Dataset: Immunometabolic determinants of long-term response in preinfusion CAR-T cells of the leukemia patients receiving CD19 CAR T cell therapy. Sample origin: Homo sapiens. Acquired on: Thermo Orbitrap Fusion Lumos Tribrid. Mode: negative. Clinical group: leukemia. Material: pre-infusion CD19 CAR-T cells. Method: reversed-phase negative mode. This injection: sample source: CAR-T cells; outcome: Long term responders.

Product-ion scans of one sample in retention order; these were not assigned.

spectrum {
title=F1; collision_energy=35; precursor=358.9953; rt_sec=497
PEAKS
358.993 = 436, 339.007 = 171, 338.987 = 392,
319.000 = 208, 318.981 = 637, 299.012 = 146,
298.993 = 248, 292.983 = 162, 290.986 = 526,
279.005 = 176, 278.986 = 338, 274.992 = 213,
270.999 = 120, 268.983 = 113, 258.999 = 138,
254.986 = 1000, 252.989 = 117, 250.993 = 202,
240.989 = 83, 238.993 = 82, 232.984 = 105,
230.987 = 108, 222.998 = 90, 204.989 = 86,
202.993 = 100, 100.933 = 87, 92.995 = 131,
68.996 = 79
}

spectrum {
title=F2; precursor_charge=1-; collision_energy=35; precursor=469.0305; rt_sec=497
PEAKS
449.001 = 112, 428.975 = 114, 408.990 = 283,
389.003 = 159, 388.983 = 232, 368.997 = 206,
368.977 = 307, 365.021 = 99, 360.989 = 113,
348.990 = 246, 345.013 = 347, 344.977 = 125,
341.003 = 119, 340.982 = 234, 328.985 = 208,
325.007 = 598, 322.993 = 112, 320.996 = 169,
305.001 = 1000, 302.986 = 253, 300.989 = 147,
292.983 = 123, 284.995 = 822, 278.986 = 136,
266.985 = 120, 264.988 = 688, 252.989 = 124,
112.985 = 124
}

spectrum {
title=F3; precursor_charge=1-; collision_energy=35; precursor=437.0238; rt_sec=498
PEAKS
437.022 = 122, 416.995 = 127, 397.010 = 141,
396.989 = 277, 377.003 = 199, 376.983 = 338,
356.997 = 316, 356.977 = 522, 336.990 = 297,
333.014 = 106, 328.982 = 280, 316.984 = 241,
313.007 = 468, 310.992 = 156, 308.996 = 178,
306.980 = 168, 293.001 = 675, 291.005 = 121,
290.985 = 510, 288.989 = 206, 272.995 = 1000,
268.984 = 112, 266.985 = 211, 252.989 = 657,
240.989 = 151, 222.998 = 139, 216.989 = 136,
112.985 = 117
}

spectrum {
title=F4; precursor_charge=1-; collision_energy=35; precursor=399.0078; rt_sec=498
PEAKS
399.006 = 202, 379.019 = 119, 378.999 = 271,
378.979 = 145, 359.013 = 143, 358.992 = 565,
339.006 = 252, 338.986 = 872, 319.000 = 259,
318.980 = 1000, 310.993 = 191, 298.993 = 262,
294.980 = 233, 291.005 = 181, 290.985 = 811,
278.987 = 131, 272.995 = 129, 270.998 = 241,
268.983 = 143, 266.985 = 201, 255.004 = 120,
252.988 = 288, 250.993 = 136, 244.983 = 109,
228.989 = 156, 226.993 = 113, 148.918 = 111,
104.929 = 152
}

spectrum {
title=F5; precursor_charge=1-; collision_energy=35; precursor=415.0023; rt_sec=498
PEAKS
415.000 = 496, 394.993 = 475, 375.007 = 276,
374.987 = 861, 355.000 = 321, 354.981 = 1000,
334.994 = 599, 334.975 = 826, 328.982 = 433,
326.986 = 479, 315.006 = 362, 314.986 = 781,
310.992 = 441, 306.999 = 289, 306.981 = 636,
295.000 = 356, 291.005 = 436, 290.985 = 768,
288.989 = 360, 278.986 = 373, 274.992 = 289,
270.999 = 743, 268.983 = 589, 250.993 = 604,
240.989 = 651, 222.999 = 326, 202.992 = 328,
112.985 = 340
}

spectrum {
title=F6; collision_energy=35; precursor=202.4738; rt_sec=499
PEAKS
182.987 = 420, 154.992 = 297, 117.928 = 167,
116.995 = 830, 116.928 = 1000, 99.925 = 174,
99.005 = 89, 67.918 = 71, 59.907 = 69
}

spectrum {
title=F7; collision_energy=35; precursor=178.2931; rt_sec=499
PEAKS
159.007 = 145, 158.987 = 398, 151.947 = 153,
138.999 = 176, 130.992 = 342, 128.995 = 137,
111.005 = 201, 92.995 = 1000, 80.986 = 140,
68.995 = 199
}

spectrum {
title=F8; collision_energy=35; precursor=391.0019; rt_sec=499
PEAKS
390.999 = 276, 371.014 = 61, 370.993 = 293,
351.007 = 86, 350.986 = 339, 331.000 = 127,
330.981 = 345, 322.993 = 60, 310.994 = 145,
306.998 = 155, 304.983 = 87, 302.986 = 313,
291.005 = 59, 290.987 = 132, 286.992 = 525,
284.995 = 60, 282.999 = 103, 282.980 = 63,
270.999 = 58, 266.985 = 1000, 264.989 = 112,
262.993 = 102, 254.986 = 86, 244.984 = 67,
242.987 = 78, 234.998 = 57, 216.989 = 182,
116.995 = 69
}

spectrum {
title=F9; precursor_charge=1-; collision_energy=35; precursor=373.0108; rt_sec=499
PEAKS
373.009 = 309, 353.003 = 278, 352.983 = 383,
347.165 = 158, 332.997 = 478, 332.977 = 712,
329.155 = 101, 312.990 = 558, 305.002 = 131,
304.983 = 234, 293.003 = 113, 292.984 = 382,
289.008 = 115, 286.992 = 174, 284.995 = 202,
282.980 = 108, 272.997 = 82, 269.001 = 275,
266.986 = 1000, 264.989 = 263, 248.995 = 423,
242.986 = 100, 240.989 = 88, 228.989 = 477,
226.993 = 80, 216.989 = 311, 204.989 = 123,
83.931 = 135
}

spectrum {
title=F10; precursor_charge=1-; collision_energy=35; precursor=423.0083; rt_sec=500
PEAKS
423.006 = 228, 402.999 = 153, 382.993 = 160,
382.973 = 78, 362.987 = 326, 343.000 = 100,
342.980 = 314, 334.992 = 64, 323.013 = 54,
322.994 = 111, 318.998 = 271, 316.983 = 117,
314.986 = 255, 302.987 = 107, 298.992 = 612,
296.996 = 58, 294.999 = 80, 294.981 = 57,
292.984 = 60, 278.985 = 1000, 276.989 = 89,
274.993 = 88, 266.986 = 118, 256.984 = 83,
254.986 = 69, 248.995 = 74, 246.999 = 58,
228.989 = 94
}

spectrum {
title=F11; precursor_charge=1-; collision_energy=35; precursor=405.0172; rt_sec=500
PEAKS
405.017 = 254, 385.009 = 263, 384.989 = 259,
365.003 = 334, 364.983 = 468, 344.997 = 360,
344.977 = 519, 336.990 = 126, 324.990 = 542,
316.983 = 359, 305.003 = 151, 304.984 = 356,
301.008 = 403, 300.990 = 107, 298.992 = 134,
296.995 = 309, 294.981 = 113, 281.001 = 942,
278.985 = 555, 276.989 = 251, 268.984 = 120,
266.986 = 137, 260.995 = 1000, 254.986 = 208,
252.989 = 117, 248.996 = 110, 240.989 = 899,
228.989 = 143
}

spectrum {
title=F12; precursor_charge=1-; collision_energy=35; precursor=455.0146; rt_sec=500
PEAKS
455.012 = 198, 435.006 = 158, 414.999 = 178,
394.993 = 261, 374.987 = 414, 355.001 = 106,
354.981 = 388, 351.005 = 128, 346.993 = 143,
334.994 = 166, 330.999 = 427, 328.982 = 250,
326.986 = 250, 314.988 = 115, 310.992 = 625,
307.000 = 103, 306.981 = 92, 304.984 = 104,
290.985 = 1000, 288.989 = 153, 286.993 = 105,
281.001 = 87, 278.986 = 141, 268.983 = 116,
266.986 = 94, 258.998 = 95, 240.989 = 195,
112.985 = 80
}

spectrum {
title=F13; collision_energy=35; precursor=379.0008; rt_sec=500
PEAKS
378.999 = 771, 359.013 = 108, 358.993 = 632,
339.006 = 244, 338.986 = 944, 330.998 = 93,
319.000 = 281, 318.980 = 987, 311.168 = 966,
310.992 = 169, 299.012 = 77, 298.993 = 298,
292.983 = 79, 290.985 = 1000, 279.004 = 75,
278.987 = 176, 272.994 = 126, 270.998 = 234,
268.983 = 150, 252.989 = 269, 250.993 = 158,
242.986 = 93, 240.989 = 122, 234.998 = 100,
222.998 = 107, 210.998 = 80, 202.992 = 87,
183.011 = 118
}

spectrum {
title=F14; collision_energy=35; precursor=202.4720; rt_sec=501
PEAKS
182.987 = 445, 154.992 = 210, 132.990 = 65,
119.011 = 52, 117.928 = 133, 116.995 = 674,
116.928 = 1000, 99.926 = 131, 77.979 = 55
}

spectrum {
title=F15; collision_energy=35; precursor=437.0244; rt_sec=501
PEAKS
437.021 = 158, 417.018 = 91, 397.011 = 120,
396.989 = 279, 377.004 = 192, 376.983 = 347,
356.997 = 334, 356.977 = 511, 336.990 = 347,
333.014 = 115, 332.977 = 86, 329.002 = 128,
328.983 = 282, 316.984 = 239, 313.008 = 434,
310.992 = 125, 308.996 = 219, 306.981 = 129,
293.001 = 645, 290.985 = 457, 288.989 = 239,
272.995 = 1000, 268.984 = 92, 266.985 = 188,
264.989 = 131, 252.989 = 594, 240.990 = 126,
216.989 = 132
}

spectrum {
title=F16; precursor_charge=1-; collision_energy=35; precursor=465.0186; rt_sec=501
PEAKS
424.984 = 364, 404.977 = 387, 385.010 = 238,
384.970 = 200, 376.983 = 224, 365.003 = 288,
364.983 = 376, 361.009 = 355, 356.977 = 282,
344.996 = 359, 341.002 = 601, 340.982 = 330,
338.987 = 256, 336.990 = 340, 324.990 = 313,
320.996 = 811, 318.980 = 525, 316.984 = 294,
300.990 = 1000, 290.986 = 440, 288.990 = 269,
281.020 = 278, 280.984 = 626, 272.995 = 406,
268.984 = 314, 261.014 = 346, 252.989 = 654,
146.923 = 320
}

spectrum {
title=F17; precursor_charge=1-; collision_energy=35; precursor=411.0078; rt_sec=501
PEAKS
411.005 = 635, 390.998 = 469, 390.978 = 199,
370.992 = 571, 351.006 = 299, 350.986 = 1000,
342.980 = 137, 331.000 = 327, 330.980 = 937,
322.992 = 358, 310.993 = 225, 306.980 = 163,
304.982 = 477, 303.005 = 118, 302.985 = 931,
300.989 = 124, 290.987 = 210, 287.011 = 144,
284.995 = 139, 282.999 = 185, 267.004 = 161,
266.986 = 160, 264.989 = 287, 254.985 = 140,
246.998 = 148, 240.989 = 121, 238.993 = 117,
206.897 = 127
}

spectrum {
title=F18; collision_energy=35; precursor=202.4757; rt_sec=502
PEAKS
182.987 = 527, 163.000 = 93, 154.992 = 250,
117.928 = 143, 116.995 = 810, 116.928 = 1000,
99.925 = 206, 81.868 = 71, 79.016 = 74,
60.966 = 62
}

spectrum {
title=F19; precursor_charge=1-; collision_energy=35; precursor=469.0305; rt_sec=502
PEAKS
469.027 = 119, 428.996 = 240, 389.004 = 179,
388.983 = 295, 380.976 = 123, 368.997 = 281,
368.976 = 363, 348.990 = 323, 345.013 = 319,
344.977 = 129, 341.002 = 162, 340.983 = 330,
328.984 = 171, 325.007 = 694, 322.992 = 129,
320.995 = 245, 316.982 = 139, 305.001 = 987,
302.985 = 239, 300.989 = 204, 290.986 = 126,
284.995 = 1000, 282.999 = 144, 278.985 = 164,
266.986 = 141, 264.989 = 719, 255.005 = 118,
252.989 = 130
}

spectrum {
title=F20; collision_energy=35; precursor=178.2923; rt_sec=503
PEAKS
158.988 = 200, 130.992 = 342, 108.990 = 223,
96.911 = 177, 92.995 = 1000, 75.877 = 200,
65.078 = 168
}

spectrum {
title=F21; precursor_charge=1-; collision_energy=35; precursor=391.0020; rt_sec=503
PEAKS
390.999 = 267, 371.014 = 64, 370.993 = 244,
370.972 = 54, 351.007 = 74, 350.987 = 394,
331.000 = 116, 330.981 = 322, 322.992 = 103,
310.994 = 116, 306.999 = 132, 304.982 = 194,
303.005 = 50, 302.986 = 302, 300.989 = 52,
291.005 = 55, 290.987 = 126, 286.992 = 506,
284.995 = 64, 282.999 = 104, 266.985 = 1000,
264.989 = 162, 262.993 = 85, 254.986 = 112,
244.983 = 52, 242.987 = 81, 234.998 = 56,
216.989 = 181
}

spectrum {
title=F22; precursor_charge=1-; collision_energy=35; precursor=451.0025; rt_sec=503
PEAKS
451.000 = 399, 410.986 = 308, 391.000 = 424,
390.980 = 455, 370.993 = 641, 350.986 = 1000,
346.992 = 487, 342.980 = 500, 331.000 = 331,
330.980 = 708, 327.023 = 304, 326.987 = 663,
322.993 = 334, 314.987 = 335, 310.993 = 310,
307.017 = 767, 306.980 = 866, 302.986 = 554,
294.980 = 381, 287.010 = 899, 284.995 = 280,
278.985 = 555, 267.004 = 954, 266.986 = 490,
264.989 = 389, 246.998 = 635, 240.989 = 422,
116.928 = 432
}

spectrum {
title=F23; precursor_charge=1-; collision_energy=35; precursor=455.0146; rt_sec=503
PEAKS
455.013 = 177, 435.006 = 159, 415.002 = 122,
414.980 = 127, 394.994 = 255, 374.987 = 431,
355.001 = 105, 354.981 = 317, 351.005 = 130,
346.993 = 143, 334.994 = 119, 334.975 = 87,
330.998 = 448, 328.983 = 321, 326.986 = 248,
310.992 = 552, 308.996 = 86, 307.000 = 116,
306.981 = 122, 304.983 = 86, 290.985 = 1000,
288.989 = 120, 286.993 = 105, 278.986 = 99,
268.984 = 117, 266.986 = 88, 240.989 = 191,
238.994 = 92
}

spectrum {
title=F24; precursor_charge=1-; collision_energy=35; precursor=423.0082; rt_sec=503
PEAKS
423.006 = 234, 403.000 = 133, 402.977 = 60,
382.993 = 208, 363.007 = 69, 362.987 = 289,
343.001 = 68, 342.981 = 405, 339.005 = 69,
334.993 = 67, 322.994 = 115, 318.998 = 243,
316.983 = 128, 314.986 = 203, 302.987 = 68,
298.992 = 647, 296.996 = 58, 294.980 = 60,
290.985 = 50, 278.985 = 1000, 276.989 = 110,
274.993 = 95, 268.984 = 51, 266.986 = 131,
256.984 = 83, 254.987 = 58, 248.995 = 78,
228.989 = 92
}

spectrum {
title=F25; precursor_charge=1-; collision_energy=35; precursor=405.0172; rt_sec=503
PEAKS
405.014 = 243, 385.009 = 262, 384.989 = 262,
365.003 = 354, 364.982 = 509, 344.996 = 467,
344.977 = 560, 325.010 = 131, 324.990 = 683,
318.980 = 109, 317.002 = 136, 316.982 = 332,
305.003 = 153, 304.984 = 281, 301.007 = 352,
298.993 = 111, 296.995 = 324, 281.001 = 951,
278.985 = 542, 276.989 = 275, 266.985 = 126,
260.995 = 1000, 254.986 = 199, 252.988 = 124,
248.996 = 111, 240.989 = 940, 228.989 = 133,
204.989 = 123
}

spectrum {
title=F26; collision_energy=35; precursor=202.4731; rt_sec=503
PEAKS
182.987 = 386, 154.992 = 305, 135.888 = 76,
132.048 = 74, 117.928 = 145, 116.995 = 906,
116.928 = 1000, 99.926 = 180, 66.999 = 107,
59.014 = 73
}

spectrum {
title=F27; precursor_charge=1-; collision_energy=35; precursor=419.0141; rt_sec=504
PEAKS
398.987 = 249, 378.999 = 593, 378.979 = 413,
359.013 = 234, 358.992 = 686, 339.006 = 368,
338.986 = 1000, 330.980 = 322, 318.999 = 400,
318.980 = 933, 314.986 = 499, 310.992 = 323,
302.985 = 274, 298.993 = 261, 295.017 = 267,
294.980 = 558, 290.985 = 879, 275.010 = 380,
270.998 = 229, 268.983 = 237, 266.985 = 688,
264.988 = 245, 255.004 = 558, 252.988 = 268,
248.995 = 233, 234.998 = 316, 228.989 = 616,
216.989 = 295
}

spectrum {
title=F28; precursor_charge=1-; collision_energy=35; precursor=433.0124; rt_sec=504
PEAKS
433.011 = 457, 412.983 = 404, 392.997 = 375,
392.977 = 470, 372.990 = 501, 372.970 = 273,
364.982 = 306, 353.002 = 483, 352.983 = 778,
332.996 = 736, 329.002 = 421, 328.982 = 364,
326.986 = 318, 324.989 = 446, 312.989 = 469,
308.996 = 722, 306.980 = 766, 292.983 = 342,
288.989 = 1000, 278.985 = 352, 276.989 = 413,
268.983 = 796, 266.986 = 276, 264.989 = 319,
260.995 = 346, 240.989 = 639, 228.989 = 348,
216.988 = 269
}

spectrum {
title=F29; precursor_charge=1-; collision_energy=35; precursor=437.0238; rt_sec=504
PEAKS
437.023 = 144, 417.015 = 179, 397.011 = 162,
396.989 = 297, 377.003 = 225, 376.982 = 370,
356.997 = 375, 356.977 = 478, 348.988 = 125,
336.990 = 354, 333.014 = 132, 330.981 = 105,
328.982 = 232, 316.984 = 254, 313.008 = 442,
310.992 = 115, 308.995 = 220, 306.980 = 125,
293.001 = 644, 290.985 = 437, 288.989 = 261,
280.983 = 100, 272.995 = 1000, 268.984 = 132,
266.986 = 220, 252.989 = 487, 240.989 = 148,
216.989 = 119
}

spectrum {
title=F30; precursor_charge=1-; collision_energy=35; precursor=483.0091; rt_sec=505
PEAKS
483.009 = 499, 442.996 = 289, 422.986 = 267,
402.980 = 421, 382.993 = 468, 378.999 = 280,
376.983 = 299, 374.986 = 265, 362.986 = 625,
358.993 = 640, 356.976 = 448, 354.980 = 316,
342.980 = 563, 339.024 = 372, 338.986 = 758,
328.983 = 307, 326.986 = 328, 319.017 = 567,
318.980 = 943, 314.986 = 353, 306.980 = 352,
299.011 = 891, 290.985 = 1000, 279.004 = 859,
278.985 = 255, 268.983 = 240, 258.998 = 456,
252.989 = 254
}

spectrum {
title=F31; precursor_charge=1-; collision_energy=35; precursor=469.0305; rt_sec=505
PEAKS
469.026 = 158, 428.998 = 155, 408.989 = 270,
389.005 = 132, 388.983 = 340, 380.977 = 147,
368.997 = 275, 368.977 = 357, 360.990 = 139,
348.990 = 412, 345.014 = 357, 342.980 = 141,
341.002 = 146, 340.982 = 347, 328.985 = 145,
325.007 = 505, 322.992 = 175, 320.996 = 151,
316.983 = 139, 314.986 = 152, 305.001 = 951,
302.986 = 322, 300.989 = 185, 284.995 = 1000,
278.985 = 215, 266.986 = 176, 264.988 = 604,
228.989 = 132
}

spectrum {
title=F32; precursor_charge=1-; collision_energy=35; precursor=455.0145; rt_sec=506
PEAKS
455.012 = 181, 435.006 = 215, 415.000 = 154,
414.978 = 117, 394.993 = 223, 394.970 = 76,
374.987 = 390, 366.979 = 64, 355.000 = 100,
354.980 = 281, 351.005 = 149, 346.992 = 129,
334.994 = 98, 334.975 = 66, 330.998 = 393,
329.003 = 70, 328.983 = 277, 326.986 = 182,
310.992 = 493, 308.995 = 69, 306.999 = 81,
306.980 = 89, 302.986 = 72, 290.985 = 1000,
286.993 = 112, 278.986 = 123, 266.986 = 113,
240.989 = 120
}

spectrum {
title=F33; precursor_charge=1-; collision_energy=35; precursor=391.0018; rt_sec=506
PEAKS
391.000 = 311, 370.993 = 220, 370.973 = 116,
351.007 = 102, 350.987 = 375, 331.000 = 114,
330.981 = 346, 324.989 = 80, 322.993 = 99,
310.994 = 131, 306.999 = 157, 306.981 = 47,
304.982 = 274, 303.005 = 55, 302.986 = 327,
291.005 = 57, 290.987 = 147, 286.992 = 506,
284.995 = 50, 282.999 = 60, 270.998 = 49,
266.985 = 1000, 264.989 = 115, 262.993 = 89,
254.986 = 114, 242.986 = 56, 216.988 = 199,
214.992 = 46
}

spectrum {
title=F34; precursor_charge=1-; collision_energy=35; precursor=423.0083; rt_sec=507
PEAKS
423.006 = 185, 403.000 = 170, 402.977 = 79,
382.993 = 203, 363.007 = 65, 362.987 = 311,
343.001 = 70, 342.980 = 329, 339.005 = 93,
334.993 = 59, 322.994 = 104, 318.998 = 249,
316.983 = 180, 315.005 = 48, 314.986 = 274,
302.987 = 80, 298.992 = 583, 296.994 = 48,
292.984 = 52, 278.985 = 1000, 276.988 = 67,
274.993 = 68, 266.986 = 132, 258.998 = 48,
248.995 = 108, 246.998 = 50, 228.989 = 72,
174.864 = 63
}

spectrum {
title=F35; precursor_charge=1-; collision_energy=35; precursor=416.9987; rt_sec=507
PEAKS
397.011 = 182, 396.989 = 505, 377.003 = 239,
376.982 = 585, 356.997 = 514, 356.977 = 1000,
336.990 = 523, 328.982 = 427, 317.003 = 161,
316.984 = 269, 313.007 = 161, 310.992 = 167,
308.995 = 271, 306.980 = 158, 293.001 = 375,
290.985 = 832, 288.989 = 285, 287.981 = 160,
272.995 = 601, 269.002 = 141, 268.983 = 171,
266.986 = 160, 264.990 = 140, 252.989 = 221,
248.996 = 177, 240.989 = 218, 228.989 = 140,
216.988 = 213
}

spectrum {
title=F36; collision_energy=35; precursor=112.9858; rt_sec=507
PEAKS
112.985 = 33, 68.995 = 1000
}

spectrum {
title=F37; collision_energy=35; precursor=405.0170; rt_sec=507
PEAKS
405.017 = 255, 385.010 = 186, 384.989 = 220,
365.003 = 459, 364.982 = 443, 344.996 = 429,
344.977 = 307, 325.008 = 92, 324.990 = 595,
321.015 = 98, 318.980 = 112, 317.002 = 128,
316.982 = 275, 305.003 = 137, 304.984 = 380,
301.008 = 279, 300.990 = 97, 298.993 = 111,
296.995 = 262, 281.001 = 1000, 278.985 = 458,
276.989 = 252, 268.984 = 129, 266.986 = 121,
260.995 = 922, 254.986 = 240, 240.989 = 790,
228.989 = 125
}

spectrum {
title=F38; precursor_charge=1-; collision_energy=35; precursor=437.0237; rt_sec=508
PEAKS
416.976 = 109, 397.011 = 165, 396.989 = 376,
377.003 = 243, 376.982 = 485, 356.996 = 402,
356.976 = 477, 348.989 = 106, 336.990 = 393,
333.014 = 156, 332.977 = 140, 329.001 = 114,
328.982 = 262, 316.983 = 184, 313.007 = 458,
310.992 = 112, 308.995 = 218, 306.981 = 150,
302.986 = 94, 293.001 = 655, 292.983 = 91,
290.985 = 520, 288.988 = 216, 280.983 = 115,
272.994 = 1000, 266.985 = 244, 252.988 = 541,
216.988 = 128
}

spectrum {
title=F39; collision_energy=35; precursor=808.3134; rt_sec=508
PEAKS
503.003 = 812, 366.106 = 840, 345.026 = 1000,
310.943 = 823, 256.235 = 757, 212.108 = 637,
210.982 = 720, 205.049 = 715, 169.220 = 726,
135.850 = 631, 125.941 = 616, 116.941 = 569
}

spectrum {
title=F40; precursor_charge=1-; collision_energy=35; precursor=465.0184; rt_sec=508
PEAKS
424.982 = 257, 404.977 = 259, 384.990 = 289,
376.983 = 249, 365.003 = 280, 364.982 = 348,
361.009 = 341, 360.988 = 194, 344.996 = 273,
341.002 = 533, 340.982 = 281, 338.986 = 235,
336.990 = 263, 324.990 = 270, 320.996 = 701,
318.981 = 395, 300.990 = 1000, 296.996 = 211,
290.985 = 362, 288.990 = 216, 281.020 = 221,
280.983 = 456, 272.995 = 379, 261.014 = 378,
255.005 = 193, 252.989 = 388, 102.933 = 214,
78.959 = 200
}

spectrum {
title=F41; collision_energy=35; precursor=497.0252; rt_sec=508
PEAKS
476.993 = 365, 456.991 = 552, 436.984 = 611,
416.977 = 631, 377.003 = 417, 376.982 = 340,
373.010 = 272, 372.988 = 365, 370.992 = 271,
368.976 = 392, 356.996 = 636, 353.002 = 633,
352.982 = 371, 350.986 = 483, 332.996 = 826,
330.980 = 565, 328.983 = 302, 313.026 = 276,
312.990 = 1000, 308.995 = 397, 305.001 = 391,
302.986 = 426, 300.990 = 275, 292.984 = 510,
288.988 = 282, 284.994 = 443, 264.988 = 540,
171.983 = 336
}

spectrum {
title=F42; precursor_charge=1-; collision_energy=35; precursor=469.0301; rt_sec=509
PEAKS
469.029 = 169, 428.995 = 308, 408.990 = 281,
389.004 = 206, 388.983 = 476, 368.996 = 255,
368.976 = 367, 360.989 = 148, 348.989 = 302,
345.014 = 461, 344.976 = 145, 342.979 = 119,
340.982 = 459, 328.984 = 197, 325.007 = 692,
322.993 = 190, 320.996 = 200, 312.990 = 120,
305.001 = 1000, 302.985 = 323, 300.989 = 217,
298.993 = 140, 292.984 = 119, 284.995 = 817,
278.985 = 195, 266.985 = 119, 264.988 = 677,
112.985 = 116
}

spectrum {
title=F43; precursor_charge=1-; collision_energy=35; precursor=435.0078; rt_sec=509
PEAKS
435.006 = 409, 415.002 = 295, 414.979 = 280,
394.993 = 478, 394.972 = 349, 374.987 = 794,
355.000 = 235, 354.980 = 678, 346.992 = 262,
334.993 = 368, 334.974 = 204, 330.998 = 356,
328.982 = 804, 326.985 = 567, 314.987 = 247,
310.992 = 484, 306.999 = 200, 306.980 = 257,
290.985 = 1000, 288.990 = 304, 286.992 = 255,
278.986 = 287, 270.999 = 204, 268.984 = 224,
266.985 = 257, 250.993 = 254, 240.989 = 364,
216.989 = 207
}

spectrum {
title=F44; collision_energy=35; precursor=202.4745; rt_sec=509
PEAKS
182.987 = 484, 154.992 = 271, 117.928 = 160,
116.995 = 876, 116.928 = 1000, 114.949 = 95,
100.055 = 78, 99.926 = 164
}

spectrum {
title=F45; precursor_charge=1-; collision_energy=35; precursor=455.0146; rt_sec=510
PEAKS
455.012 = 203, 435.005 = 173, 415.003 = 135,
414.979 = 168, 394.993 = 230, 394.972 = 118,
375.008 = 83, 374.986 = 350, 366.980 = 96,
355.001 = 72, 354.981 = 277, 351.005 = 167,
348.990 = 78, 346.992 = 143, 334.994 = 116,
330.998 = 450, 328.983 = 286, 326.986 = 299,
310.992 = 543, 308.996 = 77, 306.999 = 108,
306.981 = 80, 290.985 = 1000, 288.989 = 87,
286.992 = 103, 278.986 = 119, 266.986 = 73,
240.989 = 101
}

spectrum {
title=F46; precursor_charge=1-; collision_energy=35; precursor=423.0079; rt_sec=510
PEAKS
423.005 = 234, 402.999 = 162, 402.977 = 90,
382.993 = 253, 382.973 = 84, 363.006 = 71,
362.987 = 293, 343.000 = 93, 342.980 = 323,
339.004 = 104, 336.989 = 64, 334.993 = 103,
322.994 = 105, 322.975 = 60, 318.998 = 305,
316.982 = 222, 314.986 = 288, 302.987 = 63,
298.992 = 865, 296.996 = 72, 294.999 = 60,
278.985 = 1000, 276.989 = 114, 274.992 = 72,
266.986 = 134, 248.995 = 113, 246.998 = 60,
228.989 = 61
}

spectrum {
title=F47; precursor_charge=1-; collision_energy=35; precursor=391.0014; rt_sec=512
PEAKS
391.000 = 344, 371.015 = 70, 370.993 = 260,
370.973 = 105, 351.007 = 78, 350.986 = 469,
331.018 = 72, 331.000 = 123, 330.980 = 459,
322.992 = 141, 311.011 = 66, 310.993 = 139,
306.999 = 118, 305.001 = 76, 304.982 = 375,
303.004 = 66, 302.986 = 392, 291.005 = 70,
290.987 = 167, 286.992 = 469, 284.996 = 68,
282.999 = 110, 266.985 = 1000, 264.989 = 120,
262.993 = 95, 254.986 = 145, 216.989 = 189,
108.990 = 69
}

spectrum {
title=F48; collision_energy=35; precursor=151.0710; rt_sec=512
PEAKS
151.070 = 350, 130.995 = 31, 106.077 = 939,
88.067 = 1000, 86.051 = 376
}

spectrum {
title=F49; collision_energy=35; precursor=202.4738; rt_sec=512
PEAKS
182.987 = 383, 175.186 = 80, 155.847 = 84,
155.012 = 67, 154.992 = 227, 142.993 = 89,
119.011 = 75, 117.982 = 68, 117.928 = 164,
116.995 = 628, 116.928 = 1000, 99.925 = 107,
90.024 = 83, 84.935 = 76, 73.053 = 94,
68.988 = 79, 65.024 = 75, 60.055 = 76,
53.079 = 84
}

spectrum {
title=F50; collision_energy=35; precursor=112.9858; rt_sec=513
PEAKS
112.985 = 32, 68.995 = 1000
}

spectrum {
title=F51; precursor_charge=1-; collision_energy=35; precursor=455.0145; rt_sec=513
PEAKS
455.011 = 241, 435.008 = 106, 434.983 = 101,
415.002 = 124, 414.979 = 197, 394.993 = 231,
394.971 = 116, 374.986 = 427, 354.981 = 235,
351.005 = 181, 348.989 = 73, 346.992 = 163,
334.994 = 75, 334.975 = 73, 330.998 = 425,
328.982 = 332, 326.985 = 295, 310.992 = 626,
308.996 = 72, 307.000 = 83, 306.980 = 74,
304.983 = 73, 290.985 = 1000, 288.989 = 108,
286.993 = 80, 280.984 = 73, 278.986 = 104,
240.989 = 102
}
